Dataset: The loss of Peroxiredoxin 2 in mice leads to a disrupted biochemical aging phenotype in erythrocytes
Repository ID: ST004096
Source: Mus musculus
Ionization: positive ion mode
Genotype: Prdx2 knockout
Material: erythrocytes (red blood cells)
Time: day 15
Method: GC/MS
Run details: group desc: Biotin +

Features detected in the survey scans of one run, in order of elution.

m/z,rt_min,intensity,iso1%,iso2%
97.1,16.85,7.9e4,-,-
280.2,16.86,1.6e5,-,-
354.7,16.86,6.5e4,-,-
96.8,16.87,8.4e4,-,-
222.2,16.87,6.6e4,-,-
149.1,16.87,1.0e5,-,-
399.2,16.87,7.1e4,-,-
177.2,16.87,6.3e4,-,-
179.1,16.87,6.2e4,-,-
188.8,16.87,6.0e4,-,-
429.1,16.88,1.5e5,-,-
211.4,16.88,5.9e4,-,-
96.1,16.88,2.0e5,-,-
190.3,16.88,7.8e4,-,-
253.0,16.88,6.6e4,-,-
249.3,16.89,8.9e4,-,-
71.7,16.89,7.3e4,-,-
251.1,16.90,8.1e4,-,-
85.1,16.90,6.7e4,-,-
326.1,16.91,8.2e4,-,-
340.4,16.92,1.4e5,-,-
130.7,16.92,6.1e4,-,-
428.8,16.93,8.2e4,-,-
134.1,16.93,6.7e4,-,-
149.3,16.93,5.9e4,-,-
251.1,16.93,6.5e4,-,-
97.3,16.93,6.0e4,-,-
266.3,16.94,8.1e4,-,-
328.1,16.94,7.1e4,-,-
266.8,16.94,1.2e5,-,-
77.1,16.95,6.6e4,-,-
204.8,16.95,1.0e5,-,-
163.0,16.95,5.8e4,-,-
279.8,16.96,9.1e4,-,-
249.2,16.96,8.0e4,-,-
194.0,16.96,6.5e4,-,-
115.0,16.96,6.0e4,-,-
145.4,16.96,7.7e4,-,-
96.9,16.97,7.8e4,-,-
210.1,16.97,6.5e4,-,-
340.3,16.97,1.1e5,-,-
204.1,16.98,7.8e4,-,-
325.1,16.98,1.7e5,-,-
146.4,16.98,9.7e4,-,-
119.0,16.98,9.2e4,-,-
222.2,16.98,5.8e4,-,-
355.3,16.98,1.2e5,-,-
146.0,16.98,8.2e4,-,-
339.7,16.99,5.9e4,-,-
269.1,16.99,5.9e4,-,-
116.9,17.00,5.9e4,-,-
103.0,17.00,7.4e4,-,-
399.1,17.00,5.8e4,-,-
196.9,17.00,5.8e4,-,-
163.2,17.00,6.9e4,-,-
190.8,17.01,2.1e5,-,-
283.1,17.01,1.9e5,-,-
203.3,17.01,6.0e4,-,-
96.0,17.01,2.5e5,-,-
135.1,17.01,1.2e5,-,-
72.4,17.02,2.3e5,-,-
148.1,17.02,1.3e5,-,-
222.2,17.02,7.3e4,-,-
117.2,17.02,6.8e4,-,-
340.4,17.03,1.1e5,-,-
119.1,17.03,8.6e4,-,-
176.1,17.03,6.5e4,-,-
327.1,17.03,1.9e5,-,-
415.1,17.04,8.4e4,-,-
253.1,17.04,7.7e4,-,-
357.3,17.04,5.8e4,-,-
324.8,17.04,1.6e5,-,-
326.0,17.04,9.5e4,-,-
399.1,17.05,7.6e4,-,-
249.1,17.05,9.3e4,-,-
344.1,17.05,6.2e4,-,-
133.8,17.05,5.9e4,-,-
206.2,17.05,1.7e5,-,-
192.2,17.05,1.2e5,-,-
430.2,17.05,1.1e5,-,-
203.8,17.05,7.0e4,-,-
210.1,17.06,8.3e4,-,-
179.1,17.06,6.8e4,-,-
163.1,17.06,6.3e4,-,-
95.5,17.06,9.0e4,-,-
55.2,17.06,8.8e4,-,-
197.3,17.06,7.4e4,-,-
130.9,17.06,5.9e4,-,-
205.7,17.07,1.7e5,-,-
146.6,17.07,1.5e5,-,-
219.1,17.07,6.5e4,-,-
204.8,17.07,1.3e5,-,-
134.2,17.07,7.2e4,-,-
177.1,17.07,1.1e5,-,-
356.1,17.07,8.4e4,-,-
118.4,17.07,5.9e4,-,-
189.9,17.08,6.7e4,-,-
81.1,17.08,5.8e4,-,-
280.3,17.09,1.3e5,-,-
135.2,17.10,9.3e4,-,-
103.0,17.10,6.1e4,-,-
117.1,17.10,8.3e4,-,-
295.0,17.10,8.2e4,-,-
163.0,17.10,6.9e4,-,-
89.1,17.10,6.2e4,-,-
251.0,17.11,1.1e5,-,-
146.1,17.11,8.3e4,-,-
59.1,17.11,7.3e4,-,-
311.2,17.11,7.6e4,-,-
134.3,17.11,6.8e4,-,-
95.2,17.11,5.9e4,-,-
203.9,17.12,6.4e4,-,-
355.1,17.12,1.3e5,-,-
135.1,17.13,9.9e4,-,-
357.2,17.13,7.3e4,-,-
204.5,17.13,7.0e4,-,-
220.4,17.14,7.8e4,-,-
165.0,17.14,6.0e4,-,-
280.5,17.14,1.4e5,-,-
96.8,17.14,1.1e5,-,-
77.0,17.14,9.4e4,-,-
194.1,17.14,6.6e4,-,-
204.0,17.14,6.4e4,-,-
340.4,17.15,6.8e4,-,-
415.9,17.15,6.7e4,-,-
72.3,17.15,2.1e5,-,-
253.1,17.15,6.8e4,-,-
145.6,17.15,6.7e4,-,-
325.9,17.16,8.2e4,-,-
95.3,17.17,9.1e4,-,-
249.0,17.17,9.0e4,-,-
178.1,17.17,6.7e4,-,-
146.5,17.17,1.5e5,-,-
163.1,17.17,8.7e4,-,-
76.4,17.17,6.3e4,-,-
329.0,17.17,5.9e4,-,-
339.6,17.18,6.6e4,-,-
133.1,17.18,2.3e5,-,-
326.4,17.18,8.3e4,-,-
134.3,17.18,6.6e4,-,-
268.2,17.18,6.5e4,-,-
416.3,17.19,5.9e4,-,-
249.6,17.19,5.8e4,-,-
192.6,17.19,1.7e5,-,-
284.1,17.19,7.2e4,-,-
431.2,17.19,7.1e4,-,-
328.1,17.19,7.1e4,-,-
279.6,17.19,6.4e4,-,-
117.1,17.20,6.0e4,-,-
135.0,17.20,1.4e5,-,-
269.1,17.20,6.7e4,-,-
131.2,17.21,9.5e4,-,-
328.3,17.21,6.2e4,-,-
78.2,17.21,7.7e4,-,-
253.2,17.21,7.0e4,-,-
72.3,17.22,2.3e5,-,-
204.0,17.22,6.2e4,-,-
103.1,17.22,5.8e4,-,-
204.5,17.22,1.4e5,-,-
251.1,17.23,9.5e4,-,-
190.3,17.23,7.4e4,-,-
149.1,17.23,7.8e4,-,-
145.1,17.23,7.1e4,-,-
357.2,17.23,6.5e4,-,-
313.4,17.23,5.9e4,-,-
401.1,17.24,7.7e4,-,-
132.3,17.24,6.8e4,-,-
279.2,17.24,7.7e4,-,-
266.1,17.24,7.5e4,-,-
163.2,17.24,6.4e4,-,-
146.7,17.24,2.3e5,-,-
326.8,17.24,1.2e5,-,-
326.2,17.25,8.6e4,-,-
97.1,17.25,7.4e4,-,-
416.4,17.25,5.7e4,-,-
205.8,17.26,1.5e5,-,-
146.3,17.26,9.7e4,-,-
280.0,17.26,1.1e5,-,-
129.2,17.26,7.0e4,-,-
354.7,17.27,1.2e5,-,-
179.2,17.27,6.0e4,-,-
340.7,17.27,1.7e5,-,-
176.1,17.28,5.9e4,-,-
163.1,17.28,9.0e4,-,-
220.2,17.28,7.3e4,-,-
355.4,17.28,5.9e4,-,-
205.2,17.29,1.5e5,-,-
55.1,17.29,6.7e4,-,-
103.1,17.29,6.2e4,-,-
94.8,17.29,5.8e4,-,-
268.1,17.29,8.5e4,-,-
145.3,17.29,7.5e4,-,-
96.8,17.30,8.9e4,-,-
145.0,17.30,8.2e4,-,-
204.8,17.30,7.4e4,-,-
131.9,17.30,6.8e4,-,-
205.9,17.31,2.1e5,-,-
194.1,17.31,5.9e4,-,-
192.1,17.31,1.2e5,-,-
415.2,17.31,1.0e5,-,-
149.2,17.31,7.0e4,-,-
178.1,17.31,6.6e4,-,-
204.5,17.33,1.2e5,-,-
340.6,17.34,1.7e5,-,-
265.1,17.34,1.5e5,-,-
430.0,17.34,9.4e4,-,-
162.3,17.34,6.1e4,-,-
266.1,17.34,7.8e4,-,-
102.8,17.34,7.0e4,-,-
269.2,17.34,6.2e4,-,-
119.0,17.35,1.1e5,-,-
326.4,17.35,6.0e4,-,-
72.4,17.36,2.4e5,-,-
356.2,17.36,8.7e4,-,-
251.0,17.36,6.3e4,-,-
222.6,17.37,6.9e4,-,-
328.2,17.37,9.1e4,-,-
324.5,17.37,8.7e4,-,-
401.1,17.37,8.4e4,-,-
162.9,17.37,7.6e4,-,-
310.0,17.37,7.1e4,-,-
89.1,17.37,6.9e4,-,-
179.2,17.37,6.1e4,-,-
310.7,17.38,1.3e5,-,-
129.1,17.38,1.1e5,-,-
295.2,17.38,8.2e4,-,-
248.6,17.38,7.2e4,-,-
203.2,17.38,6.3e4,-,-
55.1,17.38,6.2e4,-,-
132.6,17.39,1.4e5,-,-
163.2,17.39,7.5e4,-,-
278.2,17.39,7.0e4,-,-
203.5,17.39,5.8e4,-,-
204.8,17.40,1.3e5,-,-
131.1,17.40,8.3e4,-,-
220.5,17.40,6.6e4,-,-
87.0,17.40,5.8e4,-,-
280.2,17.40,1.4e5,-,-
339.9,17.40,1.1e5,-,-
71.2,17.40,6.8e4,-,-
177.1,17.40,1.5e5,-,-
431.3,17.40,8.4e4,-,-
269.2,17.40,6.2e4,18,-
249.1,17.41,7.9e4,-,-
66.1,17.41,6.6e4,-,-
102.8,17.41,6.1e4,-,-
83.2,17.41,5.8e4,-,-
415.6,17.42,7.1e4,-,-
78.2,17.42,6.1e4,-,-
265.0,17.42,1.1e5,-,-
204.3,17.43,1.0e5,-,-
134.0,17.43,6.6e4,-,-
278.9,17.43,6.5e4,-,-
266.2,17.43,5.9e4,-,-
431.3,17.43,6.6e4,18,-
146.2,17.44,8.5e4,-,-
279.4,17.44,7.0e4,-,-
195.1,17.44,5.9e4,-,-
251.0,17.44,6.7e4,-,-
326.1,17.45,8.6e4,-,-
269.2,17.45,6.2e4,-,-
69.0,17.45,7.5e4,-,-
131.1,17.45,7.3e4,-,-
430.2,17.45,8.6e4,-,-
146.5,17.46,1.5e5,-,-
249.1,17.46,1.0e5,-,-
76.9,17.46,6.2e4,-,-
97.0,17.46,6.7e4,-,-
280.0,17.47,9.7e4,-,-
148.1,17.47,1.2e5,-,-
95.6,17.48,1.1e5,-,-
431.1,17.48,7.8e4,25,-
356.0,17.48,7.5e4,-,-
339.6,17.48,7.1e4,-,-
148.9,17.48,7.0e4,-,-
340.4,17.48,1.2e5,-,-
220.9,17.49,1.0e5,-,-
77.2,17.49,7.6e4,-,-
284.2,17.49,6.0e4,-,-
194.0,17.50,7.9e4,-,-
165.1,17.50,7.5e4,-,-
339.0,17.50,7.1e4,-,-
343.1,17.50,1.2e5,-,-
415.1,17.50,6.6e4,-,-
268.1,17.50,6.2e4,-,-
251.3,17.51,8.4e4,-,-
356.3,17.51,8.2e4,-,-
96.1,17.52,2.5e5,-,-
325.3,17.52,1.3e5,-,-
354.5,17.52,7.4e4,-,-
401.1,17.52,5.7e4,-,-
132.7,17.53,1.1e5,-,-
117.0,17.53,7.7e4,-,-
135.1,17.54,8.5e4,-,-
428.7,17.54,7.9e4,-,-
339.7,17.54,7.2e4,-,-
190.2,17.55,9.1e4,-,-
205.0,17.55,1.5e5,-,-
132.2,17.55,6.6e4,-,-
264.6,17.55,6.3e4,-,-
72.3,17.55,1.8e5,-,-
431.2,17.55,9.3e4,-,-
192.1,17.56,1.2e5,-,-
162.9,17.56,6.1e4,-,-
340.5,17.56,1.1e5,-,-
284.1,17.57,7.2e4,-,-
204.0,17.57,6.1e4,-,-
210.2,17.57,8.5e4,-,-
145.3,17.57,6.8e4,-,-
194.2,17.57,5.9e4,-,-
328.0,17.57,5.8e4,-,-
76.9,17.58,8.7e4,-,-
294.9,17.58,6.4e4,-,-
66.9,17.58,5.8e4,-,-
205.3,17.58,1.8e5,-,-
266.6,17.59,1.1e5,-,-
77.1,17.59,7.2e4,-,-
415.4,17.59,6.0e4,-,-
83.2,17.60,5.7e4,-,-
204.6,17.60,1.1e5,-,-
72.0,17.60,9.2e4,-,-
146.2,17.60,1.2e5,-,-
219.0,17.60,6.3e4,-,-
71.3,17.60,6.2e4,-,-
133.9,17.60,6.1e4,-,-
279.6,17.61,5.8e4,-,-
205.1,17.62,1.6e5,-,-
280.3,17.62,1.3e5,-,-
354.6,17.62,7.1e4,-,-
149.2,17.63,8.8e4,-,-
55.1,17.63,6.9e4,-,-
206.5,17.63,2.3e5,-,-
265.1,17.63,1.3e5,-,-
342.4,17.63,8.2e4,-,-
249.0,17.63,7.5e4,-,-
415.3,17.63,6.9e4,-,-
357.2,17.63,6.5e4,29,-
206.0,17.64,2.4e5,-,-
72.4,17.64,2.2e5,-,-
95.5,17.64,1.1e5,-,-
251.2,17.64,9.7e4,-,-
356.2,17.64,6.7e4,-,-
89.2,17.64,6.0e4,-,-
78.0,17.64,5.8e4,-,-
220.9,17.64,1.2e5,-,-
414.9,17.64,1.1e5,-,-
268.1,17.64,9.2e4,-,-
190.5,17.64,8.0e4,-,-
135.1,17.65,1.0e5,-,-
401.1,17.65,7.8e4,-,-
190.0,17.65,6.0e4,-,-
59.1,17.65,1.0e5,-,-
163.1,17.65,8.2e4,-,-
295.1,17.65,8.1e4,-,-
115.0,17.65,7.1e4,-,-
194.1,17.65,7.1e4,-,-
222.2,17.65,6.9e4,-,-
133.0,17.66,2.1e5,-,-
340.3,17.66,1.0e5,-,-
97.1,17.66,8.1e4,-,-
203.2,17.66,7.5e4,-,-
204.1,17.66,9.0e4,-,-
328.0,17.66,6.6e4,-,-
206.0,17.67,2.1e5,-,-
95.1,17.67,6.5e4,-,-
71.7,17.67,6.9e4,-,-
324.8,17.68,1.1e5,-,-
204.5,17.68,1.0e5,-,-
415.2,17.68,7.1e4,-,-
355.1,17.69,1.8e5,-,-
342.1,17.69,1.7e5,-,-
145.7,17.69,8.1e4,-,-
103.2,17.69,6.2e4,-,-
132.7,17.69,1.2e5,-,-
148.0,17.69,9.8e4,-,-
269.1,17.69,7.2e4,-,-
57.1,17.69,6.1e4,-,-
266.1,17.70,1.1e5,-,-
190.3,17.70,6.3e4,-,-
134.2,17.70,6.2e4,-,-
95.6,17.70,8.1e4,-,-
401.0,17.70,7.1e4,-,-
67.2,17.70,6.0e4,-,-
503.3,17.70,5.8e4,-,-
249.1,17.71,1.1e5,-,-
117.0,17.71,7.3e4,-,-
189.4,17.72,6.2e4,-,-
57.1,17.72,7.4e4,-,-
414.9,17.72,7.3e4,-,-
222.2,17.72,7.2e4,-,-
416.3,17.72,5.9e4,-,-
135.1,17.73,9.8e4,-,-
220.5,17.73,6.2e4,-,-
53.2,17.73,5.9e4,-,-
210.1,17.73,6.5e4,-,-
251.1,17.74,7.6e4,-,-
179.0,17.74,7.0e4,-,-
96.6,17.74,6.3e4,-,-
165.0,17.74,5.9e4,16,-
148.2,17.74,1.4e5,-,-
